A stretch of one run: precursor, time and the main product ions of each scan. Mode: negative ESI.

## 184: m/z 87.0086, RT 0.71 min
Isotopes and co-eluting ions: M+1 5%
mz_array <- c(51.384, 51.561, 57.621, 65.172, 87.009)
intensity_array <- c(509, 494, 636, 558, 999)

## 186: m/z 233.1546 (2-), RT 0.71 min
mz_array <- c(54.858, 63.572, 71.559, 76.607, 95.289, 98.437, 108.022, 113.813, 114.707, 141.002, 151.329, 166.101, 184.440, 233.155)
intensity_array <- c(23, 27, 23, 26, 22, 25, 28, 32, 27, 47, 38, 28, 31, 999)

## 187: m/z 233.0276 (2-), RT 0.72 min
mz_array <- c(50.893, 55.265, 56.489, 73.074, 84.908, 86.943, 89.783, 92.836, 108.021, 135.183, 136.345, 141.001, 141.155, 153.116, 180.913, 196.455, 198.751, 204.686, 233.028, 249.784)
intensity_array <- c(33, 39, 33, 39, 49, 42, 38, 44, 53, 43, 45, 44, 40, 45, 47, 48, 44, 40, 999, 45)

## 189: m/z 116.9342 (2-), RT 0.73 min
mz_array <- c(99.926)
intensity_array <- c(999)

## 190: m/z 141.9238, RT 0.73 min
mz_array <- c(56.082, 88.868, 96.123, 96.912, 99.926, 109.934, 123.944, 141.924)
intensity_array <- c(29, 39, 40, 37, 999, 560, 37, 418)

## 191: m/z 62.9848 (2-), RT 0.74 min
mz_array <- c(62.985, 62.992)
intensity_array <- c(999, 315)

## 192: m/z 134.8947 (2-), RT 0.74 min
mz_array <- c(52.789, 67.945, 85.446, 92.362, 95.609, 104.990, 118.304, 129.507, 134.895, 137.377, 149.826)
intensity_array <- c(41, 45, 41, 47, 59, 49, 54, 66, 999, 54, 47)

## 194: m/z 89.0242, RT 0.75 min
mz_array <- c(54.081, 55.984, 62.074, 89.024)
intensity_array <- c(119, 116, 130, 999)

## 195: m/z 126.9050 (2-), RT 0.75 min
mz_array <- c(50.664, 51.739, 52.169, 54.556, 62.367, 83.587, 85.255, 86.180, 98.999, 104.370, 108.450, 126.905, 141.021)
intensity_array <- c(20, 18, 16, 16, 17, 21, 19, 19, 21, 21, 21, 999, 24)

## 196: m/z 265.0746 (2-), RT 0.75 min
mz_array <- c(58.127, 58.329, 59.013, 62.930, 75.128, 77.841, 83.437, 91.632, 94.679, 96.960, 97.466, 101.296, 115.309, 122.838, 141.630, 156.631, 166.387, 202.854, 207.574, 242.405, 273.944)
intensity_array <- c(126, 130, 999, 131, 116, 128, 145, 187, 121, 550, 127, 125, 139, 156, 157, 130, 131, 137, 148, 172, 151)

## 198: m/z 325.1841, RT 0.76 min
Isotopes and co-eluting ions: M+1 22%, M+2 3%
mz_array <- c(72.012, 78.004, 143.813, 167.147, 240.239, 308.833, 325.184)
intensity_array <- c(47, 47, 50, 65, 53, 58, 999)

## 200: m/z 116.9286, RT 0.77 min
mz_array <- c(99.926, 116.929)
intensity_array <- c(99, 999)

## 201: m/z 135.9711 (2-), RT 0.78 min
mz_array <- c(71.982, 72.566, 74.474, 76.343, 76.642, 80.965, 105.961, 109.942, 130.750, 135.971)
intensity_array <- c(5, 5, 5, 5, 6, 75, 21, 81, 5, 999)

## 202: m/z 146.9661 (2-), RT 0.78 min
mz_array <- c(61.988, 146.966)
intensity_array <- c(999, 27)

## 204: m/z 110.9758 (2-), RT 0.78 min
mz_array <- c(51.544, 52.196, 53.791, 56.703, 57.179, 60.232, 60.399, 66.841, 79.105, 79.957, 80.965, 88.112, 90.548, 95.051, 95.106, 95.952, 107.783, 110.976, 115.665)
intensity_array <- c(6, 5, 6, 8, 7, 7, 7, 8, 7, 92, 10, 7, 8, 7, 8, 15, 8, 999, 7)

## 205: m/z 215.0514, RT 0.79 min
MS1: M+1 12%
mz_array <- c(60.079, 112.125, 215.052)
intensity_array <- c(16, 17, 999)

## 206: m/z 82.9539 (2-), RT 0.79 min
mz_array <- c(57.144, 58.427, 59.068, 60.611, 62.641, 66.959, 80.319, 82.954, 88.511, 97.657)
intensity_array <- c(9, 7, 9, 8, 9, 23, 10, 999, 10, 9)

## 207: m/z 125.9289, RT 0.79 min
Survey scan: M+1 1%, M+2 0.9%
mz_array <- c(64.971, 91.945, 92.076, 101.114, 103.048, 125.929)
intensity_array <- c(22, 25, 22, 23, 24, 999)

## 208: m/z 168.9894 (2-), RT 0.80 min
mz_array <- c(58.666, 84.556, 87.756, 100.933, 116.920, 129.710, 144.452, 155.540, 168.990, 175.327, 178.102)
intensity_array <- c(100, 94, 96, 100, 106, 128, 117, 109, 999, 123, 117)

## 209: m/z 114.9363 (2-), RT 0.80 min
mz_array <- c(50.463, 53.884, 60.875, 71.013, 71.050, 74.751, 85.798, 96.356, 97.931, 105.599, 114.937, 133.572)
intensity_array <- c(7, 5, 7, 11, 13, 7, 7, 7, 61, 7, 999, 7)

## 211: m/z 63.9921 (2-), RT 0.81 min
mz_array <- c(63.962, 63.992)
intensity_array <- c(29, 999)

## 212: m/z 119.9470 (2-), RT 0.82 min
mz_array <- c(53.079, 53.341, 53.806, 55.076, 60.039, 61.988, 63.365, 66.542, 69.687, 79.957, 83.373, 91.896, 97.413, 106.126, 110.914, 112.195, 114.889, 128.485, 128.966, 129.371, 129.512)
intensity_array <- c(27, 24, 24, 24, 21, 999, 28, 23, 24, 48, 23, 28, 23, 31, 30, 26, 29, 26, 26, 26, 29)

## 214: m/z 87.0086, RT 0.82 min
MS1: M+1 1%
mz_array <- c(51.024, 62.024, 87.009)
intensity_array <- c(322, 339, 999)

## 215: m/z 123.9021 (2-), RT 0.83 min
mz_array <- c(50.317, 55.147, 64.345, 65.440, 66.392, 67.790, 77.619, 78.388, 80.113, 85.345, 91.595, 95.203, 96.266, 102.446, 106.605, 123.902, 132.746)
intensity_array <- c(12, 13, 12, 11, 13, 15, 14, 16, 14, 13, 13, 14, 13, 13, 13, 999, 16)

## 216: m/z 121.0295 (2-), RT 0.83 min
mz_array <- c(50.326, 50.404, 50.997, 66.353, 77.338, 91.634, 104.494, 121.030)
intensity_array <- c(24, 22, 21, 23, 24, 28, 24, 999)

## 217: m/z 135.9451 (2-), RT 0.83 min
mz_array <- c(79.957, 80.965, 101.737, 105.960, 109.942, 135.945)
intensity_array <- c(63, 625, 52, 245, 880, 999)

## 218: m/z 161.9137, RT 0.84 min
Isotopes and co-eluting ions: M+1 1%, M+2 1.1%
mz_array <- c(52.879, 91.632, 115.921, 119.181, 131.971, 154.495, 161.914)
intensity_array <- c(39, 131, 999, 47, 61, 48, 412)

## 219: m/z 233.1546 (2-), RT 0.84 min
mz_array <- c(52.959, 53.191, 63.643, 68.716, 75.193, 90.987, 91.548, 114.476, 115.801, 138.261, 141.001, 169.066, 181.792, 207.371, 214.477, 233.155, 249.787)
intensity_array <- c(19, 18, 20, 21, 21, 23, 21, 22, 30, 23, 35, 26, 25, 25, 27, 999, 26)

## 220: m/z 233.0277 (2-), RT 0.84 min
mz_array <- c(52.450, 54.691, 58.548, 65.394, 65.645, 70.462, 79.142, 88.233, 108.022, 121.589, 141.002, 157.698, 233.028)
intensity_array <- c(38, 34, 37, 35, 30, 38, 30, 36, 41, 36, 73, 39, 999)

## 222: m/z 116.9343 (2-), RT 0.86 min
mz_array <- c(99.926)
intensity_array <- c(999)

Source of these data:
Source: Mus musculus
Instrument: Thermo Exactive Plus Orbitrap
Material: bone marrow-derived macrophages
Genotype: wild type
Treatment: LPS
Method: HILIC, negative mode
Time: 9 h
Run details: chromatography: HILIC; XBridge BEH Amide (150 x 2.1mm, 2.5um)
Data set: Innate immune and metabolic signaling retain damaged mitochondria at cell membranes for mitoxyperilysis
